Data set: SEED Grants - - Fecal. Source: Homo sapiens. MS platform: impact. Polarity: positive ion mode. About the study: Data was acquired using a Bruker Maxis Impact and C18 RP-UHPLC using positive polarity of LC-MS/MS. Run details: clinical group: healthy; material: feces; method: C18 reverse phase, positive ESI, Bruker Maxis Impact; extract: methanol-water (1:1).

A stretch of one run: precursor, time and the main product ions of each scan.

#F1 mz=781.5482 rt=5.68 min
m/z,Intensity
373.268,100
355.258,85
309.253,49
391.279,42
371.253,41
374.272,26
372.256,25
356.262,22
337.247,18
325.248,14
310.256,11
392.282,10
326.251,7
389.263,7
353.243,6
327.262,5
338.252,5
390.267,4
721.293,4
354.246,4
375.275,3
357.266,3
215.176,3
393.219,3
145.099,3
335.220,3
245.150,3
319.237,3

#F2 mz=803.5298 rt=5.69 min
m/z,Intensity
411.245,100
413.259,65
412.248,50
414.264,17
415.266,2

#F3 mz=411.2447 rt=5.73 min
m/z,Intensity
411.245,100
119.084,13
355.258,3
107.084,3
135.079,3
145.100,2
409.248,2
147.114,2
325.247,2
395.286,2
199.147,1
133.100,1
409.205,1
159.115,1
157.100,1
213.161,1
161.131,1
197.131,1
135.115,1
353.242,1
173.131,1
121.101,1
105.070,1
211.145,1
229.156,1
187.148,1
91.054,1
227.176,1
337.247,1
326.250,1
356.259,1
171.113,1
169.098,1
261.178,1
149.130,1
131.084,1

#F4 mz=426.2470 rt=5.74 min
m/z,Intensity
147.113,100
145.100,93
133.100,92
355.259,83
161.131,74
107.084,74
119.085,70
285.240,67
93.071,58
135.117,58
131.086,54
426.243,53
325.248,53
159.114,53
157.099,49
185.130,48
213.160,46
121.101,46
109.100,46
221.151,44
81.070,43
123.079,39
95.084,37
165.089,37
149.130,36
199.149,36
423.264,36
423.190,35
135.078,34
105.068,33
371.201,33
201.160,32
180.099,32
163.107,31
373.266,31
175.110,30

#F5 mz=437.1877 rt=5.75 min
m/z,Intensity
437.187,100
435.265,19
303.117,3
371.203,2
133.099,2
355.255,2
119.084,2
147.116,2
135.078,1
434.250,1
145.099,1
105.069,1
107.086,1
121.100,1
161.132,1
109.100,1
93.070,1
353.197,1
159.114,1
429.223,1
157.100,1
259.118,1
227.129,1
135.117,1
435.140,1
247.165,1
173.131,1
149.133,1
351.175,1
369.189,1
203.101,1
165.089,1
131.084,1
245.187,1
337.248,1
197.129,1

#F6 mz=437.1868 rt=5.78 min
m/z,Intensity
437.187,100
435.265,16
303.117,3
119.086,2
371.207,2
247.081,2
369.189,1
229.071,1
365.155,1
145.101,1
353.193,1
135.117,1
351.181,1
121.101,1
434.246,1
133.098,1
259.124,1
135.079,1
105.070,1
161.131,1
355.257,1
159.117,1
109.100,1
173.133,1
149.130,1
366.165,1
147.080,1
93.069,1
185.131,1
213.158,1
387.200,1
149.095,1
95.085,1
120.087,1

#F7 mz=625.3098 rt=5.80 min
m/z,Intensity
622.020,100
625.310,56
623.023,27
437.208,16
539.997,11
477.981,4
211.092,4
558.008,4
438.211,4
227.124,3
475.987,3
455.981,2
393.964,2

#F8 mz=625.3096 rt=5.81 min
m/z,Intensity
622.020,100
623.022,24
625.310,21
539.998,11
437.208,6
558.008,4
477.982,4
475.987,3
393.966,3
455.981,2
211.091,2

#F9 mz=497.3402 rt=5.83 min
m/z,Intensity
495.317,100
165.089,70
495.287,70
109.101,67
135.116,64
107.085,58
163.147,56
145.100,56
159.116,56
147.116,55
161.132,55
494.307,55
135.079,53
221.151,52
81.070,52
101.060,51
223.166,50
121.101,49
119.085,48
133.099,47
131.084,46
205.157,46
494.179,46
93.069,45
149.095,44
111.043,42
157.099,42
175.147,42
495.155,41
187.144,40
149.131,40
95.085,40
175.110,39
161.092,39
203.141,38
249.181,38

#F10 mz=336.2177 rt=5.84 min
m/z,Intensity
336.219,100
247.082,25
229.075,17
195.096,14
81.070,14
213.079,13
294.240,11
276.231,11
217.072,10
261.098,9
243.086,8
211.061,8
145.098,8
281.107,8
95.084,7
79.054,7
93.071,7
248.084,7
171.033,7
107.084,7
334.204,7
119.083,6
171.112,6
135.117,6
159.116,6
259.160,6
189.042,6
221.066,6
245.066,6
149.129,6
105.033,6
215.059,6
105.070,5
207.100,5
197.048,5
177.123,5

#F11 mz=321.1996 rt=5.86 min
m/z,Intensity
321.198,100
319.187,20
109.100,15
259.167,13
119.085,13
151.072,12
161.059,11
176.083,11
81.070,10
247.080,10
172.940,10
133.061,10
105.070,9
154.929,9
215.015,9
190.953,9
229.072,8
317.159,8
123.041,8
136.921,8
107.082,8
159.120,7
135.115,7
121.100,7
245.068,7
147.113,7
281.148,6
131.081,6
135.081,6
299.144,6
197.010,6
95.084,6
231.051,6
173.131,6
193.082,5
93.069,5

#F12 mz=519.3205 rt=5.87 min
m/z,Intensity
519.321,100
517.307,43
517.374,20
516.293,4
263.159,3
501.312,3
449.246,3
516.362,3
261.142,3
279.152,3
95.086,2
281.169,2
475.298,2
487.367,2
467.258,2
253.137,2
317.167,2
203.176,2
333.200,1
135.115,1
503.304,1
173.131,1
499.298,1
431.240,1
161.130,1
147.114,1
109.100,1
133.100,1
289.173,1
502.321,1
319.183,1
295.120,1
500.299,1
145.101,1
131.085,1
468.260,1

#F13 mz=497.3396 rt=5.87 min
m/z,Intensity
495.320,100
135.115,89
161.131,88
495.252,88
133.100,87
221.152,80
165.091,77
147.115,75
109.100,69
205.156,69
107.084,67
95.086,65
223.167,65
93.069,62
161.094,60
101.060,58
81.070,58
121.101,57
131.083,54
203.139,53
163.146,49
149.094,49
119.085,48
494.306,46
159.115,45
145.099,44
187.147,44
315.227,44
201.162,43
191.103,43
201.124,43
143.083,42
247.167,41
173.131,39
175.146,38
205.119,37

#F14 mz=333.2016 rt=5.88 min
m/z,Intensity
149.058,100
333.198,72
331.182,42
105.032,40
247.083,29
107.084,13
135.115,12
95.085,11
150.060,11
131.083,11
261.095,10
241.070,10
151.071,10
147.115,9
285.094,9
273.094,9
161.094,8
133.100,8
105.072,8
229.070,7
81.070,6
109.098,6
197.010,6
277.087,6
106.034,6
123.079,6
155.107,6
159.112,6
263.076,6
218.074,6
175.145,5
129.067,5
257.099,5
121.098,5
211.063,5
122.101,5

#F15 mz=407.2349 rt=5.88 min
m/z,Intensity
407.235,100
405.218,54
209.075,34
405.251,32
353.241,24
133.099,24
119.084,21
405.300,18
201.151,13
149.095,13
371.254,13
95.085,13
109.101,12
107.085,12
135.115,12
335.233,12
151.111,12
121.100,11
93.069,11
159.115,11
217.155,10
81.070,10
147.115,10
123.115,9
161.130,9
325.248,9
175.147,9
143.085,8
105.072,8
171.115,8
161.095,8
189.160,8
109.064,8
207.173,8
151.075,8
145.100,8

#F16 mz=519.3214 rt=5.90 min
m/z,Intensity
519.321,100
517.375,45
517.306,41
449.250,10
467.262,7
431.240,5
487.368,3
516.293,3
501.310,3
516.362,3
279.153,3
450.256,2
263.159,2
281.169,2
261.142,2
253.138,2
468.265,2
499.290,2
333.198,2
432.240,1
145.099,1
317.171,1
147.115,1
125.095,1
475.298,1
107.085,1
95.085,1
121.100,1
135.114,1
161.132,1
361.192,1
503.324,1
275.196,1
413.230,1
488.372,1
295.150,1

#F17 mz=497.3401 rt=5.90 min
m/z,Intensity
495.281,100
95.085,77
221.151,75
121.099,66
135.115,64
81.070,63
159.115,63
223.168,62
107.085,62
133.100,62
161.132,60
149.093,59
93.069,58
119.084,58
109.100,56
147.115,53
145.100,52
203.141,51
165.089,49
131.083,49
135.079,49
449.253,47
101.059,46
249.179,46
494.306,45
105.068,45
163.146,45
497.339,44
191.105,43
149.131,43
171.116,42
443.307,41
147.079,41
187.147,40
177.089,40
425.295,39

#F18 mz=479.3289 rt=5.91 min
m/z,Intensity
449.250,100
431.240,54
477.277,38
477.307,37
467.259,36
413.229,32
450.255,22
432.243,20
165.089,20
437.259,19
476.300,16
161.131,15
133.099,15
147.115,14
357.272,13
167.069,12
468.262,12
145.100,12
121.100,11
135.115,10
175.147,10
95.085,9
119.084,9
221.148,9
107.085,9
185.130,8
159.115,8
149.132,7
247.162,7
157.100,7
131.084,7
175.107,7
81.069,7
191.104,7
358.278,6
151.072,6

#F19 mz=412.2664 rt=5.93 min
m/z,Intensity
357.272,100
358.274,24
135.115,16
247.163,15
215.175,15
149.131,14
147.115,12
109.100,12
161.130,12
175.146,11
395.218,10
121.099,10
261.180,9
275.199,9
195.134,9
221.151,9
107.085,9
95.084,8
201.160,8
339.264,8
163.144,8
133.100,8
243.205,6
145.100,6
119.084,6
181.120,6
159.116,6
263.198,6
193.121,5
93.069,5
189.160,5
235.165,5
203.175,5
187.144,5
229.191,5
173.131,5

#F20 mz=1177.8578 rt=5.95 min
m/z,Intensity
357.272,100
358.275,39
375.281,29
785.575,24
786.578,13
339.261,8
376.285,8
359.278,5
767.565,5
787.582,3
393.291,3
768.568,2

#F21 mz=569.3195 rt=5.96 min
m/z,Intensity
355.167,100
357.271,82
355.670,46
363.165,44
449.248,43
364.172,39
372.170,38
431.238,36
358.275,25
363.666,19
372.672,19
300.114,17
354.160,17
467.257,17
413.227,17
314.129,16
364.675,15
373.174,15
450.252,14
161.130,13
327.136,12
307.121,12
356.171,12
109.100,11
147.114,11
274.098,11
149.130,10
328.144,10
549.201,10
432.241,9
195.046,9
294.115,9
447.235,9
301.121,9
133.099,8
121.100,8

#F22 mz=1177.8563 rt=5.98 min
m/z,Intensity
357.272,100
358.274,40
375.281,29
785.575,25
786.578,14
339.261,8
376.285,8
359.278,5
767.564,5
787.582,4
393.292,3
768.568,3

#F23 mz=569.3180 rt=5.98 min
m/z,Intensity
355.168,100
357.272,97
355.669,57
449.247,50
364.172,42
431.237,37
358.275,33
300.114,20
314.129,20
467.257,20
413.226,19
364.674,18
450.249,18
373.176,17
363.163,16
372.170,16
356.170,13
161.129,13
307.122,13
135.115,13
432.241,11
274.097,11
109.100,11
147.114,11
327.134,10
301.121,10
149.130,10
121.099,9
175.145,9
308.130,9
549.202,8
373.678,8
105.033,8
363.667,8
215.175,8
561.204,8

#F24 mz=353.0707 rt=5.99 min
m/z,Intensity
147.114,100
133.099,96
215.175,93
161.130,92
135.114,87
121.099,80
119.083,74
107.084,73
149.130,69
109.100,69
247.164,66
95.084,63
159.114,56
175.144,52
105.068,46
145.099,45
201.160,44
93.068,42
187.145,40
261.179,40
221.149,36
163.145,34
229.189,32
173.129,32
195.133,28
189.161,28
81.070,27
211.143,27
275.195,26
203.177,23
249.181,20
181.120,20
321.249,20
235.164,20
243.205,19
149.094,19

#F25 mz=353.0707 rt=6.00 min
m/z,Intensity
135.115,100
133.099,98
215.175,90
147.114,87
119.084,76
161.129,73
107.084,73
109.100,64
121.099,62
105.068,56
247.164,56
149.130,54
159.114,53
175.146,51
95.084,50
93.069,49
145.097,43
187.144,40
81.070,37
201.159,37
221.150,33
211.145,30
189.161,30
173.128,28
163.145,28
275.196,26
131.083,24
229.190,23
195.136,23
337.246,23
261.180,23
185.128,20
203.177,20
229.157,19
213.159,18
181.120,17

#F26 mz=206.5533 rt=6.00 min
m/z,Intensity
105.033,100
197.009,98
178.998,63
95.048,22
77.040,17
160.986,13
116.998,8
199.046,6

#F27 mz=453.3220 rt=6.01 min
m/z,Intensity
357.272,100
358.276,30
355.255,27
337.244,20
147.114,12
247.165,12
215.175,11
135.114,10
149.130,10
339.261,9
195.134,9
221.150,8
133.100,8
275.196,8
175.144,7
163.145,7
356.260,7
261.180,7
121.100,7
161.129,7
181.118,6
107.083,6
109.099,6
373.268,5
119.085,5
243.207,5
159.113,5
149.058,5
321.249,5
415.272,5
311.248,5
189.161,4
207.136,4
95.083,4
235.165,4
249.181,4

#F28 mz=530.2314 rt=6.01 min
m/z,Intensity
334.090,100
149.057,42
105.032,24
475.096,21
493.107,14
335.092,10
371.072,9
389.083,6
476.100,6
285.059,6
214.249,4
150.060,4
215.019,4
267.049,4
494.111,3
197.008,2
106.036,2
273.072,2
336.087,2

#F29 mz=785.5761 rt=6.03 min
m/z,Intensity
357.272,100
358.276,27
355.257,19
373.267,11
356.260,8
339.262,8
337.246,6
374.271,4
359.279,3
375.281,3
195.135,3
215.176,3
338.250,2
321.252,2
243.207,2
221.150,2

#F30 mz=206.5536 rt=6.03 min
m/z,Intensity
197.009,100
105.033,77
178.999,52
95.048,20
160.990,18
77.039,13
116.999,8
198.012,6
106.036,4
150.984,3
199.038,3
184.001,3
180.001,3
84.960,2

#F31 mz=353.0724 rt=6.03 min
m/z,Intensity
149.058,100
105.032,61
337.246,53
147.114,37
107.084,32
215.020,30
133.100,30
121.099,28
145.099,24
159.116,23
95.084,23
173.130,21
197.009,20
247.164,20
119.084,20
161.129,20
135.116,19
213.161,18
109.101,18
285.218,18
211.145,18
187.145,17
105.069,16
215.174,16
93.069,16
178.999,15
185.130,15
261.181,15
171.113,14
149.131,14
131.085,14
285.061,13
175.146,13
157.098,12
227.175,12
319.234,11

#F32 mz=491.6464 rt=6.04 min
m/z,Intensity
334.091,100
149.058,81
105.032,56
475.097,36
215.019,14
371.073,14
335.093,12
285.060,12
389.084,11
476.101,9
197.009,8
150.061,8
267.049,8
489.278,6
345.058,5
178.998,5
106.036,4
372.078,3
273.071,3
477.106,2
160.988,2
336.088,2
249.040,2
390.088,2

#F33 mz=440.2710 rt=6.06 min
m/z,Intensity
299.254,100
373.220,30
300.257,25
268.260,14
149.058,8
109.100,7
355.210,7
391.229,7
95.086,6
147.115,6
357.272,6
155.009,5
135.114,5
215.020,5
203.177,5
399.070,4
374.225,4
437.281,4
121.102,4
123.114,4
145.100,4
119.085,4
93.069,4
197.008,4
159.115,4
187.147,4
107.085,4
161.131,4
137.132,4
81.069,3
165.088,3
149.130,3
215.176,3
162.111,3
185.131,3
438.251,3

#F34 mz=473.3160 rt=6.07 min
m/z,Intensity
473.316,100
471.299,22
397.303,3
471.225,2
373.219,2
147.115,2
398.304,2
121.099,1
133.100,1
145.099,1
159.114,1
245.067,1
457.283,1
191.101,1
399.308,1
149.132,1
161.130,1
95.084,1
285.181,1
179.065,1
157.099,1
107.084,1
187.147,1
149.057,1
199.146,1
279.150,1
163.144,1
453.264,1
93.068,1
135.115,1
109.098,1
105.070,1
205.114,1
374.220,1
173.131,1
280.157,1

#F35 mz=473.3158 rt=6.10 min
m/z,Intensity
473.316,100
471.300,18
397.304,4
398.307,2
245.066,1
263.075,1
457.284,1
133.100,1
373.220,1
213.161,1
399.310,1
179.067,1
109.101,1
147.114,1
427.191,1
161.134,1
159.114,1
145.100,1
119.084,1
135.116,1
107.086,1
301.094,1
93.070,1
185.132,1
175.145,1
173.131,1
171.111,1
280.159,1
289.172,1
191.105,1
299.255,1
95.084,1
279.154,1
121.101,1
146.102,1
81.069,1

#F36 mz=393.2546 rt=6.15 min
m/z,Intensity
393.255,100
373.219,17
391.236,10
355.210,10
247.082,8
353.165,6
245.066,5
335.184,5
307.163,4
374.224,4
229.072,4
227.055,3
121.100,3
135.115,3
327.182,3
354.167,3
243.088,3
107.085,2
263.074,2
93.069,2
371.205,2
133.098,2
161.131,2
261.104,2
157.098,2
225.078,2
149.057,2
337.197,2
125.094,2
109.100,2
145.098,2
131.083,2
309.168,2
336.190,2
83.084,2
95.085,2

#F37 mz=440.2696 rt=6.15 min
m/z,Intensity
299.254,100
373.219,52
355.211,27
300.256,23
268.259,19
391.231,16
374.222,11
109.100,9
155.009,8
133.099,7
81.070,6
225.217,6
98.984,6
161.130,5
119.084,5
180.985,5
137.132,5
371.205,5
145.098,4
147.114,4
392.237,4
269.263,4
107.085,4
337.211,4
261.101,4
131.084,4
149.058,4
437.273,4
149.130,4
151.110,4
159.117,4
95.085,4
123.115,4
97.101,3
135.114,3
121.100,3

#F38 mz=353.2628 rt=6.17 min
m/z,Intensity
233.075,100
261.217,21
149.131,15
107.085,14
121.099,13
95.085,12
135.115,11
337.198,11
93.070,11
351.208,11
81.070,10
234.078,10
159.116,9
173.130,9
243.207,9
247.083,9
109.101,8
133.099,8
131.084,8
105.068,7
163.146,7
145.099,6
229.071,6
161.130,6
91.055,6
147.117,6
79.054,5
243.085,5
119.084,5
117.068,5
187.144,5
261.096,4
296.259,3
163.112,3
262.223,3
83.085,3

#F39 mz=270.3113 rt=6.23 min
m/z,Intensity
270.312,100
158.189,36
156.172,4
254.280,2
159.191,2
107.083,2
268.156,2
95.085,1
109.100,1
81.070,1
79.055,1
159.115,1
155.033,1
159.031,1
173.044,1
247.084,1
171.030,1
203.053,1
147.114,1
219.060,1
135.114,1
157.016,1
157.100,1
216.065,1
161.129,1
158.158,1
193.033,1
141.017,1

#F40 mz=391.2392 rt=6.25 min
m/z,Intensity
391.239,100
247.080,7
389.225,7
349.163,6
149.055,4
145.099,4
233.065,4
371.202,3
229.072,3
95.084,3
263.078,3
367.172,3
355.254,2
353.199,2
93.070,2
351.184,2
261.173,2
245.067,2
215.056,2
135.079,2
131.082,2
159.114,2
241.066,2
369.185,2
105.033,2
149.133,2
231.082,2
293.141,2
126.019,2
215.177,2
297.137,2
309.249,2
147.114,2
161.131,2
387.148,2
185.132,2
